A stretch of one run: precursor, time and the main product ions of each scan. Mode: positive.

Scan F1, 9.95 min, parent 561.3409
(193.077 8); (195.967 8); (226.953 11); (259.006 7); (263.955 8); (310.305 7); (395.175 7); (516.319 7); (559.377 100); (559.517 86)

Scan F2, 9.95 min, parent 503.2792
(181.086 9); (205.121 9); (233.023 15); (298.989 9); (337.152 8); (389.900 10); (456.097 10); (457.281 18); (501.312 17); (503.284 100)

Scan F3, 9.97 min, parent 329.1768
(90.975 100); (123.042 31); (124.085 41); (148.014 30); (158.964 54); (208.972 30); (218.129 38); (272.056 32); (283.155 50); (296.225 39)

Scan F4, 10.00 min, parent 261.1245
(90.978 100); (122.085 26); (123.083 18); (126.027 67); (148.016 18); (213.977 16); (218.135 19); (220.167 31); (240.024 14); (242.116 14)

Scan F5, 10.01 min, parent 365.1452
(90.977 38); (123.039 15); (158.962 80); (162.995 13); (191.018 14); (226.951 100); (318.960 17); (333.120 16); (363.214 25); (363.254 12)

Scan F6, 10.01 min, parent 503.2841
(123.041 6); (124.053 5); (218.914 6); (256.123 5); (296.045 6); (337.104 8); (457.287 6); (501.205 6); (501.351 10); (503.283 100)

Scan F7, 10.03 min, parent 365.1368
(90.976 20); (158.964 14); (161.015 4); (162.995 3); (226.949 10); (231.077 3); (243.094 3); (363.149 7); (363.224 4); (365.135 100)

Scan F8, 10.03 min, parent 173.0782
(87.976 7); (113.037 10); (130.064 22); (131.081 8); (147.060 8); (173.079 100)

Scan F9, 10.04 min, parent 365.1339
(90.976 8); (158.964 6); (160.978 1); (164.079 1); (197.077 1); (226.951 15); (297.131 1); (363.122 1); (363.176 1); (365.137 100)

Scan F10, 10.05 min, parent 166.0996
(107.060 3); (123.091 2); (124.086 47); (125.049 2); (125.074 9); (148.086 3); (149.084 2); (166.098 100)

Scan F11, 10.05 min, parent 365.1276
(90.976 100); (158.964 66); (162.994 12); (226.947 43); (227.962 12); (277.142 15); (305.175 12); (335.831 12); (363.139 12); (363.188 23)

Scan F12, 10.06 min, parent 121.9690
(82.067 11); (95.058 8); (103.955 11); (121.966 100)

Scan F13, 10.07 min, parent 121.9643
(82.109 5); (105.067 5); (121.967 100)

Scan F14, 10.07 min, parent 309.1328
(80.975 10); (90.976 17); (123.040 12); (146.099 11); (152.960 10); (185.052 12); (191.075 11); (307.147 14); (307.191 17); (309.129 100)

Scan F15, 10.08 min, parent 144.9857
(121.966 100); (123.965 5); (131.961 13); (144.982 28)

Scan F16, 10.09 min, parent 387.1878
(99.044 37); (109.103 36); (148.010 41); (191.015 45); (192.029 36); (218.918 37); (385.162 46); (385.186 74); (385.255 72); (385.293 100)

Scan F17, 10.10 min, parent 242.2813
(90.976 9); (107.967 13); (127.108 7); (174.999 6); (175.957 8); (195.969 23); (213.978 6); (226.120 6); (226.170 6); (242.285 100)

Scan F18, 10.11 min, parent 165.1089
(83.044 4); (84.042 9); (107.060 20); (108.980 3); (124.087 100); (125.051 3); (125.068 5); (125.084 3); (148.091 8); (149.080 4)

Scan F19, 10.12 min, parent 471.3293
(158.969 10); (170.031 10); (209.075 13); (233.024 8); (295.898 10); (337.107 12); (384.092 9); (468.545 9); (469.318 11); (471.332 100)

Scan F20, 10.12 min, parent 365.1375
(90.977 8); (91.979 2); (152.962 2); (158.964 13); (170.028 2); (226.950 15); (227.954 2); (230.987 3); (243.094 2); (365.136 100)

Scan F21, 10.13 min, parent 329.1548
(87.978 12); (90.977 53); (105.001 13); (137.055 26); (149.060 9); (158.964 17); (207.119 21); (213.132 11); (327.375 10); (329.157 100)

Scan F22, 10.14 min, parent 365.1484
(90.976 100); (92.982 14); (158.964 92); (212.237 15); (226.952 100); (227.950 20); (231.100 14); (243.102 18); (281.000 16); (297.139 14)

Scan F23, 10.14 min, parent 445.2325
(80.948 14); (195.971 16); (226.943 13); (233.017 12); (263.958 32); (309.015 14); (331.938 26); (363.055 13); (443.218 29); (443.332 100)

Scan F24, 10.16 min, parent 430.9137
(80.946 5); (90.977 17); (158.965 33); (226.951 100); (294.943 6); (362.930 5); (415.249 8); (428.304 8); (429.279 23); (429.320 10)

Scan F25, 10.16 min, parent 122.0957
(79.054 5); (122.096 100)

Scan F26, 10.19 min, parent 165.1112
(83.060 7); (84.041 9); (123.086 4); (124.087 100); (125.069 7); (125.089 6); (147.091 6); (148.084 8); (149.087 5); (165.112 40)

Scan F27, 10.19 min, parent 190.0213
(87.976 29); (104.009 100); (105.002 10); (107.062 19); (125.067 8); (147.924 9); (148.011 16); (151.120 8); (172.089 20); (188.101 9)

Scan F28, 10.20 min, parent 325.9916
(87.977 12); (90.977 100); (105.004 11); (135.003 6); (158.033 6); (158.965 27); (172.989 6); (173.986 10); (191.014 10); (195.970 17)

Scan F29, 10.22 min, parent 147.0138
(104.047 4); (121.949 3); (121.964 5); (122.969 12); (123.924 3); (123.964 100); (129.915 3); (132.951 3); (133.926 3); (133.958 9)

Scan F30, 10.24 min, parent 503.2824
(209.081 9); (233.023 8); (329.258 10); (365.143 9); (370.997 8); (457.273 13); (501.254 8); (501.326 9); (501.365 30); (503.285 100)

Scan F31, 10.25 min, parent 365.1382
(90.976 24); (158.965 9); (160.040 2); (226.950 17); (230.982 2); (263.186 3); (298.124 2); (304.971 2); (363.283 3); (365.133 100)

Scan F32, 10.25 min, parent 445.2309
(81.031 13); (90.976 23); (100.085 15); (184.980 18); (190.020 15); (226.945 13); (331.946 14); (390.176 15); (443.291 41); (443.330 100)

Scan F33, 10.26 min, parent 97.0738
(96.063 5); (97.075 100)

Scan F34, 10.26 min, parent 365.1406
(90.975 100); (158.962 44); (162.013 10); (170.029 10); (226.950 55); (230.983 10); (291.157 13); (305.161 10); (322.212 10); (363.216 13)

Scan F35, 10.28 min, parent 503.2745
(90.975 8); (298.975 11); (365.032 7); (369.184 11); (436.522 7); (448.393 7); (501.277 7); (501.343 17); (501.383 25); (503.282 100)

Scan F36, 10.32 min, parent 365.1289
(90.977 93); (91.993 15); (158.964 78); (226.951 100); (227.952 19); (251.128 12); (298.973 13); (299.064 17); (363.178 22); (363.211 19)

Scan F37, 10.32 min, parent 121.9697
(83.061 100); (103.956 83)

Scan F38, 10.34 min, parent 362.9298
(90.976 60); (158.963 67); (210.128 6); (226.909 10); (226.951 100); (243.071 6); (243.110 5); (315.234 6); (361.141 17); (361.190 11)

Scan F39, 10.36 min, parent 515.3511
(90.977 15); (147.014 12); (195.970 8); (226.947 9); (227.959 7); (243.943 10); (311.017 10); (337.099 10); (359.211 9); (515.358 100)

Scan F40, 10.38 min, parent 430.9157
(90.976 28); (158.966 51); (191.026 7); (226.951 100); (227.955 7); (228.915 9); (362.934 7); (428.314 13); (429.216 9); (429.281 48)

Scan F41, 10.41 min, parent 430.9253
(90.974 30); (158.964 33); (162.994 9); (216.923 12); (226.952 100); (269.078 9); (362.935 10); (428.307 29); (429.280 35); (429.313 17)

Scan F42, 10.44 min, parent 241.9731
(87.974 59); (90.978 100); (95.083 48); (161.096 83); (172.980 50); (177.002 61); (185.110 59); (195.970 87); (213.976 87); (218.030 70)

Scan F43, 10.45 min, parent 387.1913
(104.009 28); (161.099 25); (168.035 26); (169.032 100); (190.017 28); (208.983 25); (341.203 40); (385.161 40); (385.250 88); (385.290 86)

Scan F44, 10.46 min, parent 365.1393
(90.977 14); (158.963 10); (162.094 2); (162.998 3); (170.027 2); (223.094 2); (226.953 16); (228.951 2); (250.128 2); (365.134 100)

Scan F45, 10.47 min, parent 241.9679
(85.101 57); (99.120 52); (107.966 52); (132.057 50); (152.963 48); (162.089 68); (172.087 57); (187.124 52); (201.115 100); (216.151 66)

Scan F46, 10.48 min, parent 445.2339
(90.977 5); (101.069 6); (158.962 5); (195.968 6); (307.147 5); (331.960 6); (399.243 7); (443.244 6); (443.329 42); (445.239 100)

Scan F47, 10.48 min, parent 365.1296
(90.976 26); (158.930 12); (158.964 100); (162.996 9); (226.955 57); (228.090 11); (243.095 9); (295.006 9); (310.070 11); (314.086 11)

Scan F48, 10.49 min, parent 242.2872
(90.974 43); (106.952 18); (107.966 39); (113.874 22); (163.076 22); (163.098 28); (173.904 19); (195.959 49); (195.977 100); (238.893 33)

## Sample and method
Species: Homo sapiens
MS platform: impact
Preparation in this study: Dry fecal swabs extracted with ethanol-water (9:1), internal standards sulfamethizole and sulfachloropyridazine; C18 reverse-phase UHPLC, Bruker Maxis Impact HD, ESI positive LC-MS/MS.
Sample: material: feces; method: C18 reverse phase, ESI positive, Maxis Impact HD; time: day 2; extract: ethanol-water (9:1); clinical group: healthy
Dataset: Malawi Legume Study
Keywords: Stool, metabolomics
Repository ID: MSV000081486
